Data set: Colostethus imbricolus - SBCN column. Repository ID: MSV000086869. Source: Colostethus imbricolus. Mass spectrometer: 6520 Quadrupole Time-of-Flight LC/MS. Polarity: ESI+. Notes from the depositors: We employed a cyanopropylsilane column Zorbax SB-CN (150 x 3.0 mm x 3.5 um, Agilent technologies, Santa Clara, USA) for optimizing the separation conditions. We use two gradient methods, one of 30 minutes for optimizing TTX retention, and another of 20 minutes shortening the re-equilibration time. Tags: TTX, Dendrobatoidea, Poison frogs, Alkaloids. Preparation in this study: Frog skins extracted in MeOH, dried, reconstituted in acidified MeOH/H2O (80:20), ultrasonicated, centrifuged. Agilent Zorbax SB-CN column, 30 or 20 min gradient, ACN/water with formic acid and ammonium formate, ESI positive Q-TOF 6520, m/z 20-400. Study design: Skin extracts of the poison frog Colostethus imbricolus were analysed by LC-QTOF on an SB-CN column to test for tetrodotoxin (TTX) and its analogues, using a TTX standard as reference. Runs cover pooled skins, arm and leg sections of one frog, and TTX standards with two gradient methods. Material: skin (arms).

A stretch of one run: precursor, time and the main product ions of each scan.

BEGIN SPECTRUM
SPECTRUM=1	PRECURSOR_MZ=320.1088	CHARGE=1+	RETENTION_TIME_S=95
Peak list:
59.053 = 0.27
60.065 = 0.04
71.086 = 0.34
73.066 = 0.24
76.022 = 0.29
89.062 = 1.00
107.072 = 0.09
162.022 = 0.23
262.123 = 0.32
END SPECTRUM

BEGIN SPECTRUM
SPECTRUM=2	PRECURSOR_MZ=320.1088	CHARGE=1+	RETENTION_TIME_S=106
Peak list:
45.038 = 0.06
105.072 = 1.00
138.052 = 0.07
179.085 = 0.19
212.229 = 0.09
234.165 = 0.20
286.036 = 0.08
END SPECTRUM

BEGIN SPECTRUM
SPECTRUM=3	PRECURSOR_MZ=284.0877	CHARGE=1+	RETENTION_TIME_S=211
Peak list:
43.057 = 0.35
60.083 = 0.83
79.054 = 0.29
96.083 = 1.00
97.086 = 0.25
100.009 = 0.12
104.870 = 0.06
113.107 = 0.29
114.092 = 0.74
147.120 = 0.59
END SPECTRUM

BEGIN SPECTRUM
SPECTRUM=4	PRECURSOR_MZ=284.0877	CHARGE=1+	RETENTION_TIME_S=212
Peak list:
55.051 = 0.17
60.083 = 0.04
67.052 = 0.11
86.095 = 0.21
114.095 = 1.00
144.108 = 0.14
END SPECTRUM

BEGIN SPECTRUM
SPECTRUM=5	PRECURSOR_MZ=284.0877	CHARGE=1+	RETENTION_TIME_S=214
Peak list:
53.039 = 0.17
60.079 = 0.26
71.048 = 0.20
79.054 = 0.17
96.082 = 0.35
96.130 = 0.07
107.081 = 0.15
114.094 = 1.00
114.142 = 0.13
END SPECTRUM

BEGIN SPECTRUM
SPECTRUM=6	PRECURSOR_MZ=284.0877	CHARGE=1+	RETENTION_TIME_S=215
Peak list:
79.057 = 0.06
95.087 = 0.23
96.078 = 0.35
96.109 = 0.09
109.105 = 0.24
113.101 = 0.04
114.095 = 1.00
135.124 = 0.25
END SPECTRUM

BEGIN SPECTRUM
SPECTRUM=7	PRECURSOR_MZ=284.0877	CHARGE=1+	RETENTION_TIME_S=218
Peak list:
57.074 = 0.07
69.067 = 0.37
70.063 = 0.08
79.054 = 0.26
85.034 = 0.38
97.060 = 0.25
97.090 = 0.04
113.104 = 0.33
114.093 = 1.00
114.146 = 0.08
115.095 = 0.09
END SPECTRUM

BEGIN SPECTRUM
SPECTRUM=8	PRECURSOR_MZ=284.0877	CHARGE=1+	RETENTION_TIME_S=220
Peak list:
41.040 = 0.54
43.019 = 0.31
44.014 = 0.25
44.051 = 0.38
46.033 = 0.54
55.057 = 0.27
60.081 = 0.57
69.074 = 0.75
81.073 = 1.00
86.099 = 0.25
95.087 = 0.22
96.084 = 0.55
114.089 = 0.46
238.218 = 0.73
END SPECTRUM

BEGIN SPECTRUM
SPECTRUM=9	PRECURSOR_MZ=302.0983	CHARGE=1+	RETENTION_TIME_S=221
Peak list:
55.056 = 0.27
69.070 = 0.33
71.054 = 0.33
81.998 = 0.07
93.071 = 0.21
95.087 = 0.50
111.079 = 0.19
131.088 = 0.13
182.155 = 0.24
238.248 = 0.19
248.244 = 0.08
266.255 = 0.22
284.254 = 1.00
284.311 = 0.37
END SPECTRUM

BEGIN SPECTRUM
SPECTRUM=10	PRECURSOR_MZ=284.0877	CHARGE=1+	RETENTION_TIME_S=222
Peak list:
55.053 = 0.24
57.073 = 0.22
58.064 = 0.31
68.061 = 0.23
69.072 = 0.14
79.050 = 0.11
81.072 = 0.23
85.068 = 0.21
91.053 = 0.21
96.087 = 0.40
97.068 = 0.14
107.090 = 0.14
114.089 = 1.00
238.228 = 0.12
END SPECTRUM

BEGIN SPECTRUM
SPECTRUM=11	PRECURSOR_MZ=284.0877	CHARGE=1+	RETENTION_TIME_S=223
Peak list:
41.038 = 0.17
43.055 = 0.39
55.057 = 0.23
69.069 = 0.28
91.056 = 0.06
95.045 = 0.24
95.090 = 0.32
109.101 = 0.17
114.089 = 1.00
115.092 = 0.42
119.085 = 0.53
121.104 = 0.44
206.187 = 0.25
266.255 = 0.33
END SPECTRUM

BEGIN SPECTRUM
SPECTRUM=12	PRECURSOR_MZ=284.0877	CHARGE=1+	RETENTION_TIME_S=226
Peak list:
44.052 = 0.48
56.053 = 0.34
67.056 = 1.00
69.071 = 0.54
71.049 = 0.20
79.054 = 0.60
81.071 = 0.82
97.065 = 0.39
105.066 = 0.31
112.111 = 0.20
114.091 = 0.73
147.115 = 0.43
149.095 = 0.43
266.240 = 0.39
END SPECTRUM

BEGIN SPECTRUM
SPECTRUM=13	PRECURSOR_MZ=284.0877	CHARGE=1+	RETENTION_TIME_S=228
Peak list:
55.054 = 0.36
57.032 = 0.43
67.055 = 0.87
69.070 = 0.74
71.089 = 0.18
79.054 = 0.80
93.071 = 0.40
95.085 = 1.00
96.086 = 0.40
109.104 = 0.55
114.094 = 0.29
121.101 = 0.47
182.149 = 0.44
266.249 = 0.34
END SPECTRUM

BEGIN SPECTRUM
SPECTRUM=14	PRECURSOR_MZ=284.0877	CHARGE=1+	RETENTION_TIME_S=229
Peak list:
43.020 = 0.70
55.056 = 0.34
67.056 = 0.45
79.055 = 0.41
81.072 = 0.57
83.048 = 0.24
95.086 = 1.00
96.081 = 0.25
97.099 = 0.23
98.098 = 0.40
107.087 = 0.35
114.097 = 0.49
119.081 = 0.24
121.107 = 0.32
END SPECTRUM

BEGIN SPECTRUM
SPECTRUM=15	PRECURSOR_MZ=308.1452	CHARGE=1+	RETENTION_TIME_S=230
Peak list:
67.055 = 0.39
107.088 = 0.25
128.103 = 1.00
133.086 = 0.65
133.135 = 0.12
148.117 = 0.30
161.128 = 0.43
252.227 = 0.82
END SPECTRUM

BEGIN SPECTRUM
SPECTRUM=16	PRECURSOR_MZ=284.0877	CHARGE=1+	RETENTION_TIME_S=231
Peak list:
44.050 = 0.16
55.056 = 0.57
69.074 = 0.22
77.040 = 0.16
81.071 = 0.46
91.053 = 0.22
93.070 = 1.00
95.090 = 0.33
96.080 = 0.24
113.112 = 0.16
114.091 = 0.23
133.097 = 0.16
138.130 = 0.14
266.247 = 0.14
END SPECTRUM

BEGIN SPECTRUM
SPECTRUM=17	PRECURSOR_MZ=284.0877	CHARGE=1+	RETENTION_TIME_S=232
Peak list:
45.035 = 0.73
55.058 = 0.60
57.035 = 0.37
67.054 = 1.00
71.085 = 0.35
79.052 = 0.89
81.071 = 0.53
91.051 = 0.40
93.072 = 0.75
95.084 = 0.86
96.080 = 0.66
119.083 = 0.36
248.237 = 0.55
266.241 = 0.38
END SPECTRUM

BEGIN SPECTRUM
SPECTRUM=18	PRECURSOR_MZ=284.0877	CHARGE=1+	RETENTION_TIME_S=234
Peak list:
55.057 = 0.56
57.069 = 0.59
67.059 = 1.00
69.068 = 0.89
71.048 = 0.36
79.055 = 0.54
83.085 = 0.46
93.074 = 0.36
94.059 = 0.57
95.087 = 0.48
107.081 = 0.41
114.092 = 0.75
124.109 = 0.39
209.165 = 0.40
END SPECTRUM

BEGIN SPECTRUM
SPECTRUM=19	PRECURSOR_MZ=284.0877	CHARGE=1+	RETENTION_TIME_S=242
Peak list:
67.051 = 0.27
67.078 = 0.08
69.068 = 0.26
72.083 = 0.47
85.026 = 0.05
97.066 = 0.47
109.107 = 0.09
113.108 = 0.60
114.094 = 1.00
153.056 = 0.21
161.133 = 0.46
224.091 = 0.17
END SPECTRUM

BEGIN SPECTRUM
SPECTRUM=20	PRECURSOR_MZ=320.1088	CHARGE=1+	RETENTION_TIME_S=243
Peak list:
71.054 = 0.08
91.057 = 1.00
91.083 = 0.35
126.130 = 0.16
END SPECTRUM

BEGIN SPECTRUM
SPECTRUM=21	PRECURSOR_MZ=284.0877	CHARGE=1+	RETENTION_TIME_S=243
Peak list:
46.029 = 0.16
60.082 = 0.22
69.067 = 1.00
79.053 = 0.10
81.077 = 0.06
97.080 = 0.24
97.110 = 0.09
113.110 = 0.54
114.090 = 0.78
115.087 = 0.21
123.116 = 0.32
123.154 = 0.06
209.162 = 0.13
209.195 = 0.05
END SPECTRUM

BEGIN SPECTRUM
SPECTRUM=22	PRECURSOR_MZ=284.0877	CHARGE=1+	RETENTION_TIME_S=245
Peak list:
57.072 = 0.33
58.068 = 0.34
67.059 = 0.10
79.057 = 0.26
81.070 = 0.20
96.082 = 0.25
100.112 = 0.20
113.107 = 0.20
114.090 = 1.00
114.125 = 0.46
125.095 = 0.04
211.897 = 0.05
266.241 = 0.14
END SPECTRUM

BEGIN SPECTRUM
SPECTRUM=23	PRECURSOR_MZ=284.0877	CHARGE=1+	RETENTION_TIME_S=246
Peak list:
71.053 = 0.16
71.072 = 0.06
79.058 = 0.13
82.062 = 0.31
93.070 = 0.23
96.081 = 0.25
96.113 = 0.06
114.093 = 1.00
115.094 = 0.58
119.087 = 0.27
END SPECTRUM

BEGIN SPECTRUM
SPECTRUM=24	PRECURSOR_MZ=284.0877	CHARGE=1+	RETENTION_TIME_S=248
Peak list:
41.906 = 0.05
44.050 = 0.22
58.068 = 0.24
68.054 = 0.11
83.085 = 0.08
96.082 = 0.34
96.118 = 0.05
97.036 = 0.09
109.100 = 0.10
114.091 = 1.00
124.110 = 0.14
266.250 = 0.06
END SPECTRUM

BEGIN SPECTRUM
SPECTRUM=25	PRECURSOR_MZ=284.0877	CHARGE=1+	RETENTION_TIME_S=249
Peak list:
41.040 = 0.23
55.060 = 0.39
79.061 = 0.23
81.057 = 0.23
96.082 = 1.00
98.093 = 0.05
114.093 = 0.62
115.089 = 0.20
END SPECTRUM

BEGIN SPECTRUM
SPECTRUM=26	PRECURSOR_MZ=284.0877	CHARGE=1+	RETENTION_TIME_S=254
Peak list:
43.017 = 0.23
43.041 = 0.05
57.070 = 0.13
69.067 = 0.32
79.056 = 0.28
80.951 = 0.07
95.080 = 0.06
96.082 = 0.13
114.090 = 1.00
END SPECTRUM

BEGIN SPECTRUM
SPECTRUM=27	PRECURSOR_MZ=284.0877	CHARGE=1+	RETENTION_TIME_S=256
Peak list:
43.021 = 0.33
68.056 = 0.60
70.071 = 0.56
71.086 = 0.60
79.057 = 0.36
84.079 = 0.36
96.086 = 0.47
97.065 = 0.30
105.065 = 0.21
114.092 = 1.00
115.094 = 0.25
120.086 = 0.15
189.159 = 0.13
209.164 = 0.23
END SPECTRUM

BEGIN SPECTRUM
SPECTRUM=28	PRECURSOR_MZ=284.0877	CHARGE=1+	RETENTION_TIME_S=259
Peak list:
44.017 = 0.62
55.053 = 0.18
57.034 = 0.62
60.083 = 0.29
69.072 = 1.00
81.071 = 0.49
85.071 = 0.30
96.084 = 0.09
114.092 = 0.75
119.085 = 0.59
140.146 = 0.15
152.144 = 0.17
210.180 = 0.22
224.201 = 0.41
END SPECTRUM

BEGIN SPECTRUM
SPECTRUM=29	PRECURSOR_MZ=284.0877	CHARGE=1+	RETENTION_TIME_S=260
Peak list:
41.043 = 0.43
60.079 = 0.32
69.071 = 0.23
71.087 = 0.29
81.069 = 0.19
83.087 = 0.27
114.094 = 1.00
220.199 = 0.14
END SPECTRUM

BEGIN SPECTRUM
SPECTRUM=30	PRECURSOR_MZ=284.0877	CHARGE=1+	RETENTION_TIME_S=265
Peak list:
58.070 = 0.23
60.083 = 0.60
67.052 = 0.12
69.069 = 0.14
72.050 = 0.19
73.030 = 0.14
73.063 = 0.35
81.069 = 0.47
83.085 = 0.46
95.086 = 0.29
107.082 = 0.33
110.065 = 0.21
114.089 = 1.00
121.100 = 0.12
END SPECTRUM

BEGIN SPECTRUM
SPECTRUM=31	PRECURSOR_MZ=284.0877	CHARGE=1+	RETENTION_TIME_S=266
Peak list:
55.056 = 0.85
57.074 = 0.34
59.072 = 0.58
67.057 = 0.52
68.056 = 0.50
70.073 = 0.59
74.060 = 0.39
79.054 = 0.44
83.081 = 0.40
93.071 = 0.28
96.083 = 0.87
114.095 = 1.00
115.097 = 0.22
224.200 = 0.42
END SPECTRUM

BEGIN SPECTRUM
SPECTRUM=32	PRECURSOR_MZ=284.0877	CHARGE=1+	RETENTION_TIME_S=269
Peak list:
55.015 = 0.23
69.070 = 0.19
70.074 = 0.35
79.061 = 0.06
80.062 = 0.16
81.077 = 0.15
83.086 = 0.17
85.067 = 0.28
86.100 = 0.16
97.088 = 0.38
99.076 = 0.16
114.094 = 1.00
114.152 = 0.06
END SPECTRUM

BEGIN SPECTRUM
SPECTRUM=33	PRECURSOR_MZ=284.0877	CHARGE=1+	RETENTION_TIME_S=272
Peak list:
43.019 = 0.67
53.052 = 0.06
69.072 = 0.22
79.058 = 0.88
79.951 = 0.13
81.067 = 0.37
81.092 = 0.06
96.087 = 0.18
113.109 = 0.42
114.092 = 1.00
163.091 = 0.22
END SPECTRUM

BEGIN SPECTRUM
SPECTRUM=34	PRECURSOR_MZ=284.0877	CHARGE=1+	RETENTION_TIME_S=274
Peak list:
60.080 = 0.21
67.055 = 0.21
68.058 = 0.20
69.071 = 0.42
97.062 = 0.17
114.093 = 1.00
224.205 = 0.19
END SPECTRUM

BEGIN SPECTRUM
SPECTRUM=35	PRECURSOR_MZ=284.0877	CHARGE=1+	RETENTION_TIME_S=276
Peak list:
43.058 = 0.20
55.055 = 0.19
77.038 = 0.87
79.055 = 0.61
79.113 = 0.05
81.071 = 0.16
81.097 = 0.05
111.084 = 0.53
111.140 = 0.05
114.087 = 1.00
142.164 = 0.15
209.176 = 0.13
END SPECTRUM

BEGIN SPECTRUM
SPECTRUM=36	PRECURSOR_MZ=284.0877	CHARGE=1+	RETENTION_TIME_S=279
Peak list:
43.056 = 0.48
69.073 = 0.06
114.090 = 1.00
228.158 = 0.07
END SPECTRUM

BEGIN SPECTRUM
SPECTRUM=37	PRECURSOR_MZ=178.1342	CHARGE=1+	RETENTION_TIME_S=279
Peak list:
42.035 = 0.33
44.050 = 1.00
56.050 = 0.62
65.040 = 0.22
67.053 = 0.34
70.070 = 0.18
71.062 = 0.18
80.051 = 0.35
93.058 = 0.29
108.082 = 0.48
123.093 = 0.28
133.077 = 0.25
176.120 = 0.22
178.136 = 0.71
END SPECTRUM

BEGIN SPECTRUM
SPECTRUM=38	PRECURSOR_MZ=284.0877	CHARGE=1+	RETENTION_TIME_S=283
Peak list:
44.011 = 0.04
44.049 = 0.21
67.056 = 0.54
79.058 = 0.16
96.079 = 1.00
97.106 = 0.34
114.096 = 0.22
115.091 = 0.27
122.097 = 0.08
END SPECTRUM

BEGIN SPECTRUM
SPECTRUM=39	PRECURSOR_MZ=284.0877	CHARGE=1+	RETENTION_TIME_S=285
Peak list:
55.056 = 0.38
57.071 = 0.27
69.069 = 0.09
81.069 = 0.21
109.104 = 0.41
113.102 = 0.12
114.094 = 1.00
END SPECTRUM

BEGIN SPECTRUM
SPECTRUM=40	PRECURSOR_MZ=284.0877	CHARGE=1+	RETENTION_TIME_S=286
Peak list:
41.037 = 0.10
45.060 = 0.51
69.067 = 0.62
114.093 = 1.00
221.244 = 0.06
END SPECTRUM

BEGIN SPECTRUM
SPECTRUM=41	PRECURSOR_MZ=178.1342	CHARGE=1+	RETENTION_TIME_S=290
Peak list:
44.051 = 0.80
56.051 = 0.35
70.069 = 0.96
80.051 = 0.23
96.065 = 0.20
108.083 = 0.52
110.080 = 0.18
122.084 = 0.26
125.101 = 0.17
135.092 = 0.15
146.090 = 0.19
148.081 = 0.16
149.106 = 0.33
178.137 = 1.00
END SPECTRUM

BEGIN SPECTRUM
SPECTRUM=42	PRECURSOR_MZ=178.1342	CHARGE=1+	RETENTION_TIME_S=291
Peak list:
41.041 = 0.31
44.052 = 1.00
56.051 = 0.31
67.059 = 0.31
70.068 = 0.65
80.050 = 0.63
94.060 = 0.36
106.063 = 0.30
108.082 = 0.78
121.073 = 0.30
133.075 = 0.36
135.094 = 0.70
137.109 = 0.59
176.121 = 0.27
END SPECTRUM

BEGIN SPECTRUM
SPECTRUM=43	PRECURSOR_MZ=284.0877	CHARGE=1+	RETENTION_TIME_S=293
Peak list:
60.085 = 0.14
69.071 = 0.12
96.084 = 0.12
114.093 = 1.00
115.095 = 0.11
122.095 = 0.23
206.198 = 0.06
END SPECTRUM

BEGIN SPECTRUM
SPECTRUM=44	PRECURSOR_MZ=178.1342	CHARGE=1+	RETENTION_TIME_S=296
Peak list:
44.050 = 0.64
66.037 = 0.67
71.059 = 0.12
80.051 = 0.24
80.081 = 0.07
121.077 = 1.00
121.156 = 0.05
135.099 = 0.17
137.106 = 0.46
160.087 = 0.10
176.111 = 0.49
END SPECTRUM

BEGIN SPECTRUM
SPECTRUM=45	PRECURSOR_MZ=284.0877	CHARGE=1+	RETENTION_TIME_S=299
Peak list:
67.056 = 0.07
69.072 = 0.21
71.089 = 0.13
96.079 = 0.08
98.097 = 0.16
114.091 = 0.20
164.147 = 0.21
206.192 = 1.00
220.212 = 0.06
END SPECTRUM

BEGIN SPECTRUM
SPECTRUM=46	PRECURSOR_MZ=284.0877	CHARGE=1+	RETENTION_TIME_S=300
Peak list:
96.082 = 0.10
107.090 = 0.08
113.899 = 0.05
114.095 = 0.68
114.127 = 0.32
123.098 = 0.07
178.166 = 0.18
190.160 = 0.16
206.193 = 1.00
220.211 = 0.16
END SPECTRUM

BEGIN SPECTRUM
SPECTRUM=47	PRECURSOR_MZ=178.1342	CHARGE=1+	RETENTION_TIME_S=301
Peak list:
55.051 = 0.36
70.904 = 0.09
80.051 = 1.00
84.070 = 0.11
108.078 = 0.75
109.073 = 0.68
121.068 = 0.22
133.075 = 0.18
159.087 = 0.16
176.111 = 0.25
176.142 = 0.09
END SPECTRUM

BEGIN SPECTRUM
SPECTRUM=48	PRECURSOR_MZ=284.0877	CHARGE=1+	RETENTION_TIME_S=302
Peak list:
43.055 = 0.20
57.069 = 0.28
69.071 = 0.21
91.057 = 0.17
96.083 = 0.22
109.087 = 0.15
113.101 = 0.19
114.095 = 0.87
124.112 = 0.22
136.112 = 0.22
150.121 = 0.14
164.148 = 0.32
206.194 = 1.00
220.201 = 0.19
END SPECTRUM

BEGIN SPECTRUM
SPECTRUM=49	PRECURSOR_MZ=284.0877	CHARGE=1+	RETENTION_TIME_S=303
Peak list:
55.021 = 0.05
114.091 = 0.22
122.090 = 0.05
136.103 = 0.10
164.139 = 0.11
206.191 = 1.00
208.095 = 0.05
254.259 = 0.06
END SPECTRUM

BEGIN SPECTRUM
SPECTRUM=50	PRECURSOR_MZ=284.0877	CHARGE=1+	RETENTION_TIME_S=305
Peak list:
55.057 = 0.06
69.071 = 0.08
81.068 = 0.05
96.081 = 0.11
110.097 = 0.05
114.091 = 0.12
164.142 = 0.12
178.167 = 0.12
206.192 = 1.00
220.203 = 0.28
222.121 = 0.05
END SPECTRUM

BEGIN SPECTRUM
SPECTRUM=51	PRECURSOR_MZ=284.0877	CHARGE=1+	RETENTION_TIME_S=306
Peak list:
57.074 = 0.08
69.076 = 0.10
70.070 = 0.09
71.084 = 0.15
109.090 = 0.09
113.112 = 0.09
114.095 = 0.61
124.108 = 0.12
164.141 = 0.07
178.162 = 0.07
206.189 = 1.00
207.003 = 0.07
207.217 = 0.08
220.205 = 0.69
END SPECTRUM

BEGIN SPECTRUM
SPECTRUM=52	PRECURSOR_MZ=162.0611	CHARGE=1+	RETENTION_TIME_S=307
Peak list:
43.019 = 0.40
79.044 = 0.43
130.068 = 0.29
146.098 = 1.00
END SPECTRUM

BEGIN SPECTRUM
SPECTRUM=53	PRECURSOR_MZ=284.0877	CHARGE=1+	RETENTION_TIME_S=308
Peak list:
60.082 = 0.12
81.070 = 0.06
93.064 = 0.11
95.082 = 0.05
96.083 = 0.28
105.064 = 0.10
114.094 = 0.09
119.082 = 0.08
137.122 = 0.07
166.169 = 0.04
178.158 = 0.04
190.162 = 0.06
206.189 = 1.00
220.203 = 0.12
END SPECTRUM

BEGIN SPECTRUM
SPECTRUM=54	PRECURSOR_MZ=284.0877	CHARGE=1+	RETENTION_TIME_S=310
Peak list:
57.070 = 0.09
60.083 = 0.15
70.063 = 0.09
96.084 = 0.12
107.087 = 0.07
108.079 = 0.06
114.091 = 0.35
150.127 = 0.06
206.192 = 1.00
220.209 = 0.46
227.173 = 0.05
END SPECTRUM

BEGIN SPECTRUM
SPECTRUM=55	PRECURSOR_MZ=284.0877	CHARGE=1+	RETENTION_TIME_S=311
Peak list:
41.040 = 0.13
60.082 = 0.19
71.053 = 0.06
94.066 = 0.05
96.081 = 0.18
114.092 = 0.26
123.100 = 0.07
150.867 = 0.04
178.152 = 0.07
192.180 = 0.05
206.193 = 1.00
220.209 = 0.45
222.123 = 0.04
END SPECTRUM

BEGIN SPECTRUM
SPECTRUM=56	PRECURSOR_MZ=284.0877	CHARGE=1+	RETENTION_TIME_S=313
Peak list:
43.059 = 0.17
55.051 = 0.09
60.081 = 0.16
68.052 = 0.21
79.054 = 0.16
110.095 = 0.15
111.107 = 0.20
114.089 = 0.42
115.086 = 0.18
134.100 = 0.10
135.107 = 0.13
192.184 = 0.11
206.196 = 1.00
220.204 = 0.56
END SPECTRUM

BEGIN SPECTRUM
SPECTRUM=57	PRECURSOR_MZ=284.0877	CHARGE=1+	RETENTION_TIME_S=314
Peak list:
41.041 = 0.13
60.085 = 0.34
82.079 = 0.19
85.100 = 0.11
93.072 = 0.12
96.081 = 0.33
107.086 = 0.24
108.087 = 0.17
114.091 = 1.00
136.113 = 0.19
164.148 = 0.12
206.192 = 0.81
207.195 = 0.21
220.209 = 0.22
END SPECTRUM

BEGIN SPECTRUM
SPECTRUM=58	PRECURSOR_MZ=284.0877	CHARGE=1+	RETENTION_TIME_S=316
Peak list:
44.015 = 0.15
45.057 = 0.11
55.055 = 0.09
60.084 = 0.23
79.058 = 0.15
85.073 = 0.14
113.107 = 0.36
114.090 = 0.72
114.144 = 0.06
150.889 = 0.10
164.147 = 0.38
206.188 = 1.00
220.208 = 0.33
END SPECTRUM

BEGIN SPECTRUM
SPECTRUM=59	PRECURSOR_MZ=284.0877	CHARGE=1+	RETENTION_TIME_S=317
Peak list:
41.040 = 0.23
57.073 = 0.11
60.080 = 0.11
110.099 = 0.29
114.089 = 0.48
123.104 = 0.10
150.129 = 0.38
150.168 = 0.08
162.128 = 0.20
164.145 = 0.09
206.193 = 1.00
220.208 = 0.35
227.178 = 0.07
END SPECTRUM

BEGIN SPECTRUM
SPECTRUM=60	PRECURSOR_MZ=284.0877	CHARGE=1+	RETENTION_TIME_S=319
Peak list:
41.040 = 0.23
41.059 = 0.07
45.058 = 0.21
55.061 = 0.07
60.080 = 0.14
71.073 = 0.05
96.082 = 0.25
97.060 = 0.06
113.109 = 0.06
114.101 = 0.16
138.127 = 0.11
206.191 = 1.00
220.209 = 0.12
221.202 = 0.06
END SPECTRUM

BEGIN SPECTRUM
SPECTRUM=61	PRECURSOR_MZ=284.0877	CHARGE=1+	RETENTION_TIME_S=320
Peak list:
60.090 = 0.14
60.924 = 0.05
79.056 = 0.11
97.062 = 0.33
108.080 = 0.19
114.091 = 1.00
115.095 = 0.17
133.117 = 0.58
197.014 = 0.54
206.185 = 0.23
220.207 = 0.29
221.026 = 0.04
END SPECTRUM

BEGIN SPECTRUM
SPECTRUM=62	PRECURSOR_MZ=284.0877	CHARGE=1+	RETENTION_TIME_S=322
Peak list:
43.052 = 0.04
69.069 = 0.16
113.111 = 0.08
114.094 = 1.00
114.839 = 0.05
164.146 = 0.05
206.191 = 0.29
END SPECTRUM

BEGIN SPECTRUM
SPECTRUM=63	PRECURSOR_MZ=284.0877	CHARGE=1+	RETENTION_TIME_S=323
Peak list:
41.043 = 0.33
44.055 = 0.24
60.082 = 0.30
67.057 = 0.56
79.059 = 0.11
84.078 = 0.08
114.090 = 1.00
206.188 = 0.22
END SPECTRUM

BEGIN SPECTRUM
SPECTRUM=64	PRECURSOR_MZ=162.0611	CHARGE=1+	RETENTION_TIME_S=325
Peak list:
44.055 = 0.38
45.060 = 0.18
58.067 = 1.00
END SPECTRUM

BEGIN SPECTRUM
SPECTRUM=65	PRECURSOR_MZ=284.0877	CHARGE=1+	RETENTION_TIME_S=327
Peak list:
43.056 = 0.27
60.084 = 0.23
69.070 = 0.12
72.076 = 0.05
79.057 = 0.18
96.079 = 0.42
113.112 = 0.09
114.092 = 1.00
115.099 = 0.09
206.196 = 0.11
220.197 = 0.10
227.175 = 0.05
END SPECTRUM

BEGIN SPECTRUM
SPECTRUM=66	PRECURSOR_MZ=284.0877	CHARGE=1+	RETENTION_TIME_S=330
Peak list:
60.081 = 0.26
69.071 = 0.17
70.070 = 0.17
79.054 = 0.19
96.079 = 0.16
107.084 = 0.14
114.093 = 1.00
115.092 = 0.13
206.183 = 0.28
207.143 = 0.08
END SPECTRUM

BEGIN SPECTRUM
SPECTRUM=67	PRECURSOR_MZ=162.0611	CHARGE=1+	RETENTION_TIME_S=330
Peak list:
43.019 = 1.00
43.057 = 0.09
59.077 = 0.22
60.079 = 0.29
END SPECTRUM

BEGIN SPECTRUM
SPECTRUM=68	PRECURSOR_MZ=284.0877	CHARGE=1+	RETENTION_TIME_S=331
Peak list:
41.040 = 0.24
46.067 = 0.23
57.068 = 0.28
60.079 = 0.14
67.059 = 0.15
68.049 = 0.33
68.096 = 0.08
69.070 = 1.00
79.057 = 0.10
114.094 = 0.36
END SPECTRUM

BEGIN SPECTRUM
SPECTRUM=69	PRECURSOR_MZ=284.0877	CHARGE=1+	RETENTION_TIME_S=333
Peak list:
43.053 = 0.07
55.021 = 0.06
69.071 = 0.14
88.075 = 0.15
96.085 = 0.15
114.092 = 1.00
167.150 = 0.13
182.149 = 0.04
END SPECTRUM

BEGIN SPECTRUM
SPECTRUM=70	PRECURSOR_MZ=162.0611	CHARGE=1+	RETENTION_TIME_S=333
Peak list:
43.026 = 0.17
58.067 = 0.26
60.082 = 1.00
64.955 = 0.52
102.095 = 0.31
END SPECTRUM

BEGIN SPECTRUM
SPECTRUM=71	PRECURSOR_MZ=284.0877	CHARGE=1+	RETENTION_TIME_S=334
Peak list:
43.053 = 0.35
79.053 = 0.42
96.079 = 0.12
97.042 = 0.05
113.106 = 0.21
114.091 = 1.00
225.198 = 0.18
END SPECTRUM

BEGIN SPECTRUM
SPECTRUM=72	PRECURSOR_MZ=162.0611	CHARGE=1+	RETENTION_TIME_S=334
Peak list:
43.018 = 0.50
43.050 = 0.06
45.058 = 0.35
58.068 = 0.06
59.075 = 1.00
60.081 = 0.68
131.069 = 0.21
146.095 = 0.14
END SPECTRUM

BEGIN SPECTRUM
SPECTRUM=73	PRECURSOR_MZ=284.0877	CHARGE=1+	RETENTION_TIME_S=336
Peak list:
60.083 = 0.64
73.033 = 0.12
79.057 = 0.97
96.082 = 1.00
113.106 = 0.11
114.095 = 0.45
114.130 = 0.07
115.088 = 0.06
123.018 = 0.21
130.947 = 0.05
END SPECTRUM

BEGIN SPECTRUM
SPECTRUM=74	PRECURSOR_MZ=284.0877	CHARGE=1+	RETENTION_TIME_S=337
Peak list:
60.084 = 0.26
68.053 = 0.07
69.082 = 0.29
81.057 = 0.32
86.098 = 0.37
96.080 = 0.67
114.093 = 0.43
115.094 = 1.00
115.153 = 0.04
164.146 = 0.07
206.198 = 0.42
242.179 = 0.05
END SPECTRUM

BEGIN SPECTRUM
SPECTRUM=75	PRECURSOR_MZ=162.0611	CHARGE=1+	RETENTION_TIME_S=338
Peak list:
43.020 = 0.26
43.034 = 0.14
58.068 = 0.97
60.082 = 1.00
102.089 = 0.56
117.056 = 0.16
END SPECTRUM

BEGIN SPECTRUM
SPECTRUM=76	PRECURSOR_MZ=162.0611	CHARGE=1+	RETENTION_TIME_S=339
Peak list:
43.019 = 0.85
43.064 = 0.05
58.066 = 1.00
60.084 = 0.42
END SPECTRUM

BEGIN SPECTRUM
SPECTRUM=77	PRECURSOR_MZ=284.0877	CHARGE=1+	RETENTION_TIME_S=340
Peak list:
96.081 = 0.12
113.108 = 0.14
114.094 = 1.00
227.158 = 0.04
END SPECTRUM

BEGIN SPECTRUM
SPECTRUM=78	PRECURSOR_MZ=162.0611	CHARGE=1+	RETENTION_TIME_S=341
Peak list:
43.019 = 0.91
43.066 = 0.06
44.053 = 0.71
45.058 = 0.34
58.067 = 1.00
59.075 = 0.52
END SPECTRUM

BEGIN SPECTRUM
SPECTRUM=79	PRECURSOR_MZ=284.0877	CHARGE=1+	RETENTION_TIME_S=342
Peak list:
41.041 = 0.37
57.070 = 0.48
69.073 = 0.76
70.062 = 0.08
70.078 = 0.04
96.079 = 0.39
113.108 = 0.49
114.092 = 1.00
114.919 = 0.09
115.107 = 0.09
122.089 = 0.08
220.209 = 0.38
227.192 = 0.13
END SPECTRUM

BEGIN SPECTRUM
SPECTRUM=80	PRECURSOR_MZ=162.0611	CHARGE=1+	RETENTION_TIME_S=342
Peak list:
43.019 = 1.00
43.063 = 0.05
58.065 = 0.38
60.082 = 0.45
85.030 = 0.43
134.061 = 0.26
END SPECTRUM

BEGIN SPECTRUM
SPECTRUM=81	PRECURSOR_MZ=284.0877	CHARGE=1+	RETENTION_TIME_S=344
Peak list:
43.055 = 0.07
55.022 = 0.06
69.069 = 0.18
87.098 = 0.11
96.083 = 0.13
113.108 = 0.12
114.092 = 1.00
114.957 = 0.10
END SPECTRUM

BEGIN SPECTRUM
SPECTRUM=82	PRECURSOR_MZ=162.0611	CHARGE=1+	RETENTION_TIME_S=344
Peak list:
43.022 = 0.19
44.052 = 0.31
57.043 = 0.05
58.065 = 1.00
59.081 = 0.31
65.040 = 0.14
102.091 = 0.13
END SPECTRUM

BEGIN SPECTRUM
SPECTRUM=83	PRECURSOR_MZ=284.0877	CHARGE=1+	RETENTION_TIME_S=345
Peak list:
43.056 = 0.78
55.050 = 0.16
57.067 = 0.10
60.078 = 0.21
71.086 = 0.24
96.083 = 0.16
113.107 = 0.40
114.029 = 0.19
114.090 = 1.00
206.199 = 0.06
END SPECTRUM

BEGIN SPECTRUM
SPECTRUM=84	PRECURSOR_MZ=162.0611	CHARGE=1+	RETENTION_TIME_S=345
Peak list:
43.021 = 1.00
43.055 = 0.09
58.063 = 0.99
59.075 = 0.23
102.094 = 0.18
103.052 = 0.05
END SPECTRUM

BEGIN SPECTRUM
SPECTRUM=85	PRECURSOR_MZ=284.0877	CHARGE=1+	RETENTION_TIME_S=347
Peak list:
41.039 = 0.20
44.017 = 1.00
69.067 = 0.17
79.059 = 0.53
96.078 = 0.32
97.066 = 0.77
113.114 = 0.35
113.141 = 0.12
114.090 = 0.83
114.137 = 0.07
164.145 = 0.22
266.194 = 0.19
END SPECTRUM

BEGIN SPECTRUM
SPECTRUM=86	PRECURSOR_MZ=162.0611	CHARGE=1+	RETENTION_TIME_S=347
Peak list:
43.019 = 0.38
58.065 = 0.26
59.071 = 1.00
60.084 = 0.08
61.028 = 0.36
END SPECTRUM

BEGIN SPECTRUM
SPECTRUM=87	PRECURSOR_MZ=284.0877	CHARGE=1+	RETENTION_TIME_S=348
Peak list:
57.075 = 0.06
69.068 = 0.16
79.052 = 0.33
96.084 = 0.39
97.079 = 0.16
100.116 = 0.17
111.106 = 0.24
114.094 = 1.00
115.098 = 0.32
END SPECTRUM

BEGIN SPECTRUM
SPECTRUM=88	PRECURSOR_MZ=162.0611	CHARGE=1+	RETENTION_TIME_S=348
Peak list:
43.018 = 1.00
44.049 = 0.53
57.037 = 0.39
57.063 = 0.11
58.065 = 0.16
59.074 = 0.30
END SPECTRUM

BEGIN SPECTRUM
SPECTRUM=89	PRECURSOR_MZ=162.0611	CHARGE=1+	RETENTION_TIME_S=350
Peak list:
43.018 = 1.00
43.067 = 0.05
44.053 = 0.10
58.068 = 0.18
END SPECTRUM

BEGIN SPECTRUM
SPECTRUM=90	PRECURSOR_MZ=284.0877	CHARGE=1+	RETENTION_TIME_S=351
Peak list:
41.039 = 0.07
55.059 = 0.08
69.070 = 0.12
69.088 = 0.05
79.058 = 0.11
114.092 = 1.00
115.098 = 0.36
115.132 = 0.09
END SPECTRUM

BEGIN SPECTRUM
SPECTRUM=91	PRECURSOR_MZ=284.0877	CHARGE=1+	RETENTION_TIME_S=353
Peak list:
55.054 = 0.08
79.050 = 0.27
96.081 = 0.27
114.091 = 1.00
206.191 = 0.07
244.751 = 0.05
END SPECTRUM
